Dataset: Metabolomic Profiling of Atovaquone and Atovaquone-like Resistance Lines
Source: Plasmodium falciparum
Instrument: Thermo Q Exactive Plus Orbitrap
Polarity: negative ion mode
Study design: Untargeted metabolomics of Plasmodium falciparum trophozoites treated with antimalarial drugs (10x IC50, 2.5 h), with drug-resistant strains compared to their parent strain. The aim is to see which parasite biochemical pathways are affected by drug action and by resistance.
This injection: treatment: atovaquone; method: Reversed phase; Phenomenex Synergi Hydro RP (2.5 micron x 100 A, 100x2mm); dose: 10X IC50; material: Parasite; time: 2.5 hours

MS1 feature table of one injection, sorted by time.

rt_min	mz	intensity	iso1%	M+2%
7.52	349.054	1.2e5	-	-
7.52	286.970	9.4e4	-	-
7.54	148.864	1.2e5	-	-
7.59	182.023	1.1e5	-	-
7.60	124.991	2.4e5	-	-
7.60	116.035	2.3e5	6	-
7.60	148.864	1.5e5	-	-
7.61	461.003	8.9e4	15	-
7.62	144.035	5.4e5	-	-
7.62	146.032	3.5e5	6	-
7.62	127.017	1.4e5	-	-
7.63	94.925	6.1e5	-	-
7.64	260.088	4.0e5	11	-
7.64	459.007	2.7e5	-	-
7.64	290.088	1.8e5	-	-
7.64	362.167	1.6e5	-	-
7.65	364.164	2.3e5	17	48
7.66	128.035	2.2e5	7	-
7.66	208.980	1.5e5	-	-
7.67	229.083	3.7e5	10	-
7.67	253.101	2.9e5	10	92
7.68	146.867	5.9e5	-	-
7.68	146.032	3.6e5	-	-
7.68	148.864	2.0e5	-	-
7.68	257.095	9.4e4	-	-
7.69	144.870	6.8e5	-	-
7.70	418.230	1.7e5	19	-
7.70	282.904	8.9e4	-	-
7.71	114.020	5.1e5	4	-
7.71	269.054	3.1e5	11	38
7.71	420.227	2.2e5	17	53
7.71	146.983	1.1e5	-	-
7.71	250.880	1.0e5	-	-
7.71	280.907	1.0e5	-	-
7.72	158.022	4.9e5	6	7
7.73	193.002	4.9e5	7	37
7.73	140.986	2.3e5	-	-
7.73	89.015	2.1e5	-	-
7.73	179.056	1.7e5	-	-
7.73	439.096	1.7e5	12	-
7.73	89.030	1.5e5	-	-
7.73	241.041	1.3e5	-	-
7.73	365.002	1.2e5	-	-
7.73	89.013	1.1e5	-	-
7.74	119.035	4.2e5	-	-
7.74	214.984	3.5e5	-	-
7.74	89.033	2.0e5	-	-
7.74	366.960	1.5e5	-	-
7.74	89.018	1.3e5	-	-
7.74	216.981	1.0e5	-	-
7.75	239.044	3.9e5	-	-
7.75	290.965	2.8e5	-	-
7.75	89.016	2.4e5	-	-
7.75	388.942	1.0e5	-	-
7.75	96.922	1.0e5	-	-
7.75	276.984	8.9e4	-	-
7.76	249.881	2.3e5	-	-
7.76	250.880	2.0e5	-	-
7.76	290.099	1.8e5	-	-
7.76	254.883	1.3e5	-	-
7.76	251.881	1.1e5	-	-
7.77	371.051	5.9e5	7	-
7.77	135.895	3.1e5	9	-
7.77	252.881	2.9e5	-	-
7.77	246.882	1.9e5	-	-
7.77	173.057	1.9e5	-	-
7.77	248.880	1.4e5	-	-
7.77	254.878	1.0e5	-	-
7.77	347.121	9.2e4	-	-
7.77	192.902	9.2e4	-	-
7.78	357.071	6.9e5	11	-
7.78	136.026	3.2e5	-	-
7.78	89.033	2.4e5	-	-
7.78	326.076	1.0e5	-	-
7.78	212.887	9.6e4	-	-
7.78	152.872	9.2e4	-	-
7.79	297.014	5.6e5	6	-
7.79	399.083	3.3e5	13	-
7.79	187.001	2.8e5	-	-
7.79	148.980	2.7e5	-	-
7.79	274.104	1.9e5	-	-
7.79	94.981	1.6e5	-	-
7.79	318.996	1.3e5	-	-
7.79	310.081	8.9e4	-	-
7.80	256.996	2.7e5	-	-
7.80	247.013	1.8e5	-	-
7.80	179.034	1.5e5	-	-
7.80	116.035	1.5e5	-	-
7.80	168.914	1.5e5	-	-
7.81	187.042	2.9e5	-	-
7.81	114.024	2.2e5	-	-
7.81	227.030	2.1e5	-	-
7.81	181.030	1.5e5	-	-
7.81	133.031	1.4e5	-	-
7.81	185.043	1.0e5	-	-
7.81	89.034	1.0e5	-	-
7.81	170.911	9.4e4	-	-
7.81	298.963	8.9e4	-	-
7.82	134.031	1.7e5	-	-
7.82	139.017	1.3e5	-	-
